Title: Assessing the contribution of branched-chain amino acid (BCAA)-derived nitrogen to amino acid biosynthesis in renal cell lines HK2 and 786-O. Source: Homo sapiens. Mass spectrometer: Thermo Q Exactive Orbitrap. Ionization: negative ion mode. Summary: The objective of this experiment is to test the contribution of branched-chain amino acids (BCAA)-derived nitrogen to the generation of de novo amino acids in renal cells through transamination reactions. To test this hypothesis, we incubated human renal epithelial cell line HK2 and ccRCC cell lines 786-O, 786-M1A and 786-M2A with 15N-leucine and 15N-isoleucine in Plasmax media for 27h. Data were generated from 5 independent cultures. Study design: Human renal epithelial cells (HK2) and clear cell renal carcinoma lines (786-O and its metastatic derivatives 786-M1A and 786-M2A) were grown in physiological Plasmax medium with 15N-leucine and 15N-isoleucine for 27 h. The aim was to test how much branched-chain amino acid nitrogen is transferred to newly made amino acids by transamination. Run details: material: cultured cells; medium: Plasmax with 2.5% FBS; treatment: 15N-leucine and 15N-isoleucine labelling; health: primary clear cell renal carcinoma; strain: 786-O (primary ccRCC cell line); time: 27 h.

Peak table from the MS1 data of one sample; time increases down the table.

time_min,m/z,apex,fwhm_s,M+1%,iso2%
9.05,370.950,4.6e4,19,-,-
9.07,84.009,3.9e5,6,-,-
9.07,102.056,3.8e5,14,-,-
9.07,543.014,2.4e5,18,-,-
9.07,159.066,1.5e5,103,-,-
9.07,124.121,1.5e5,92,-,-
9.07,124.016,1.3e5,10,-,-
9.07,135.944,4.6e4,22,-,-
9.10,124.021,4.6e5,11,-,-
9.10,298.971,4.4e5,23,-,-
9.10,272.007,1.9e5,24,-,-
9.10,124.014,1.4e5,22,-,-
9.10,123.989,9.8e4,10,-,-
9.10,124.046,8.7e4,14,-,-
9.10,604.987,6.8e4,19,-,-
9.10,155.071,6.1e4,19,-,-
9.10,566.991,5.1e4,9,-,-
9.12,123.991,2.8e5,6,-,-
9.12,453.926,1.8e5,24,-,-
9.12,240.143,1.2e5,148,-,-
9.12,417.187,9.6e4,22,-,-
9.12,247.981,9.5e4,29,-,-
9.12,435.915,8.1e4,20,-,-
9.12,126.905,6.6e4,32,-,-
9.12,305.044,5.4e4,4,-,-
9.14,208.934,3.0e5,20,-,-
9.14,310.996,2.4e5,24,-,-
9.14,134.894,1.9e5,5,-,-
9.14,265.147,9.3e4,23,-,-
9.14,127.039,6.5e4,10,-,-
9.14,507.148,6.0e4,13,-,-
9.14,288.908,5.8e4,18,-,-
9.14,194.048,5.5e4,10,-,-
9.14,418.189,5.1e4,22,-,-
9.14,325.184,4.6e4,5,-,-
9.16,273.007,6.1e4,12,-,-
9.18,102.056,3.4e5,7,-,-
9.18,436.112,3.0e5,19,14,-
9.18,178.815,2.7e5,120,-,-
9.18,124.023,1.6e5,5,-,-
9.18,457.992,1.4e5,24,-,-
9.18,416.960,1.3e5,13,-,-
9.18,219.163,9.9e4,12,-,-
9.18,523.963,8.6e4,13,-,-
9.18,670.959,5.8e4,10,-,-
9.18,173.081,5.5e4,22,-,-
9.18,563.955,5.1e4,8,-,-
9.20,123.994,2.1e5,10,-,-
9.20,176.817,1.8e5,119,-,-
9.20,376.967,1.8e5,15,-,-
9.20,252.883,1.5e5,17,-,-
9.20,482.931,6.3e4,8,-,-
9.22,80.917,1.8e5,24,-,-
9.22,269.963,1.6e5,14,-,-
9.22,265.047,1.5e5,14,-,-
9.22,254.881,1.4e5,19,-,-
9.22,117.928,9.6e4,20,-,-
9.22,130.061,7.8e4,7,-,-
9.22,375.928,6.5e4,10,-,-
9.22,441.899,5.1e4,7,-,-
9.22,350.859,5.1e4,10,-,-
9.25,258.981,2.0e5,14,-,-
9.25,260.979,1.8e5,17,-,-
9.25,335.935,1.1e5,12,-,-
9.25,140.919,9.6e4,18,-,-
9.25,332.858,8.1e4,12,-,-
9.25,314.930,5.7e4,10,-,-
9.25,311.901,5.2e4,8,-,-
9.27,272.882,3.8e5,23,-,-
9.27,162.959,1.6e5,12,-,-
9.27,210.931,1.2e5,20,-,-
9.27,286.911,1.1e5,17,-,-
9.27,143.034,8.7e4,28,-,-
9.27,277.047,8.6e4,10,-,-
9.27,188.939,6.2e4,14,-,-
9.27,219.139,4.7e4,43,-,-
9.29,125.900,5.1e5,12,-,-
9.29,242.051,3.6e5,22,-,-
9.29,89.024,3.3e5,117,-,-
9.29,310.901,2.1e5,14,-,-
9.29,146.965,2.0e5,15,-,-
9.29,233.923,1.9e5,17,-,-
9.29,113.024,1.6e5,27,-,-
9.29,78.919,1.3e5,17,-,-
9.29,292.891,1.1e5,13,-,-
9.29,287.051,1.0e5,8,-,-
9.29,119.035,7.7e4,22,-,-
9.29,183.015,6.9e4,17,-,-
9.29,330.860,5.9e4,12,-,-
9.29,203.028,5.2e4,14,-,-
9.29,215.055,4.8e4,8,-,-
9.29,294.902,4.6e4,7,-,-
9.31,105.936,4.3e5,69,-,-
9.31,235.953,4.1e5,23,-,-
9.31,164.035,3.1e5,133,-,-
9.31,234.921,1.3e5,17,-,-
9.31,228.931,1.1e5,12,-,-
9.31,196.902,6.2e4,17,-,-
9.31,370.868,4.9e4,13,-,-
9.33,115.040,2.1e5,13,-,-
9.33,310.113,1.7e5,11,-,-
9.33,374.093,1.0e5,15,-,-
9.33,299.041,7.1e4,17,-,-
9.33,172.949,5.2e4,10,-,-
9.33,258.920,5.1e4,28,-,-
9.33,253.144,5.0e4,9,-,-
9.35,173.957,7.2e5,19,14,-
9.35,174.954,4.5e5,18,-,-
9.35,262.005,2.0e5,10,-,-
9.35,258.008,1.4e5,14,-,-
9.35,364.091,1.3e5,18,-,-
9.35,109.052,7.7e4,20,-,-
9.35,149.060,7.7e4,91,-,-
9.35,192.911,7.4e4,19,-,-
9.35,302.072,6.8e4,14,-,-
9.35,299.117,6.5e4,17,-,-
9.35,201.076,5.6e4,45,-,-
9.37,103.999,5.6e5,52,-,-
9.37,301.058,4.3e5,11,-,-
9.37,304.015,1.3e5,13,-,-
9.37,279.076,8.5e4,14,-,-
9.37,181.071,5.2e4,13,-,-
9.37,307.165,4.9e4,30,-,-
9.37,298.000,4.7e4,7,-,-
9.39,277.058,5.4e5,13,7,-
9.39,96.969,4.9e5,5,-,-
9.39,310.125,2.1e5,16,-,-
9.39,411.088,8.8e4,43,-,-
9.39,349.161,7.9e4,10,-,-
9.39,406.004,7.4e4,13,-,-
9.39,283.101,6.8e4,8,-,-
9.39,430.109,5.3e4,8,-,-
9.41,334.125,5.1e5,15,16,-
9.41,96.977,3.3e5,141,-,-
9.41,128.035,2.4e5,36,-,-
9.41,170.082,1.2e5,157,-,-
9.41,262.144,1.0e5,104,-,-
9.41,219.185,9.4e4,9,-,-
9.41,184.061,7.9e4,24,-,-
9.41,327.076,7.7e4,8,-,-
9.41,389.076,4.9e4,6,-,-
9.41,236.026,4.8e4,18,-,-
9.44,95.980,4.9e5,160,-,-
9.44,89.037,4.5e5,16,-,-
9.44,102.056,4.1e5,24,-,-
9.44,93.045,1.7e5,8,-,-
9.44,154.068,1.5e5,6,-,-
9.44,271.101,1.5e5,21,-,-
9.44,154.079,9.9e4,20,-,-
9.44,226.108,5.0e4,23,-,-
9.46,328.026,7.4e5,26,9,9
9.46,188.092,2.2e5,76,-,-
9.46,154.054,1.9e5,14,-,-
9.46,436.164,1.8e5,10,-,-
9.46,305.095,1.7e5,14,-,-
9.46,308.116,1.2e5,21,-,-
9.46,589.215,9.6e4,9,-,-
9.46,122.032,8.1e4,68,-,-
9.46,269.982,7.1e4,13,-,-
9.46,170.101,6.7e4,35,-,-
9.46,125.097,6.6e4,91,-,-
9.46,130.067,6.0e4,6,-,-
9.46,78.958,5.5e4,11,-,-
9.46,458.145,5.5e4,11,-,-
9.46,311.098,4.6e4,14,-,-
9.48,84.009,4.6e5,27,-,-
9.48,214.044,2.5e5,18,-,-
9.48,154.067,2.2e5,14,-,-
9.48,304.026,2.1e5,18,-,-
9.48,192.036,1.9e5,24,-,-
9.48,135.081,1.3e5,202,-,-
9.48,131.059,1.2e5,11,-,-
9.48,693.266,1.1e5,11,-,-
9.48,442.167,9.9e4,19,-,-
9.48,671.283,7.5e4,13,-,-
9.48,170.054,6.5e4,21,-,-
9.48,239.076,4.6e4,18,-,-
9.50,125.900,6.1e5,13,-,-
9.50,110.072,2.8e5,21,-,-
9.50,186.019,1.7e5,14,-,-
9.50,261.131,1.6e5,11,-,-
9.50,466.166,1.6e5,28,-,-
9.50,341.149,1.3e5,19,-,-
9.50,215.039,1.3e5,20,-,-
9.50,394.145,1.3e5,15,-,-
9.50,371.065,6.0e4,41,-,-
9.52,331.113,4.8e5,24,-,-
9.52,112.051,3.6e5,21,-,-
9.52,76.970,3.1e5,25,-,-
9.52,93.045,2.5e5,16,-,-
9.52,309.131,2.4e5,20,-,-
9.52,540.215,2.0e5,14,23,-
9.52,251.960,1.5e5,29,-,-
9.52,241.091,6.3e4,13,-,-
9.52,284.109,5.7e4,15,-,-
9.52,649.302,4.8e4,10,-,-
9.52,108.056,4.6e4,21,-,-
9.54,171.066,2.1e5,137,-,-
9.54,162.076,1.3e5,15,-,-
9.54,253.958,1.1e5,29,-,-
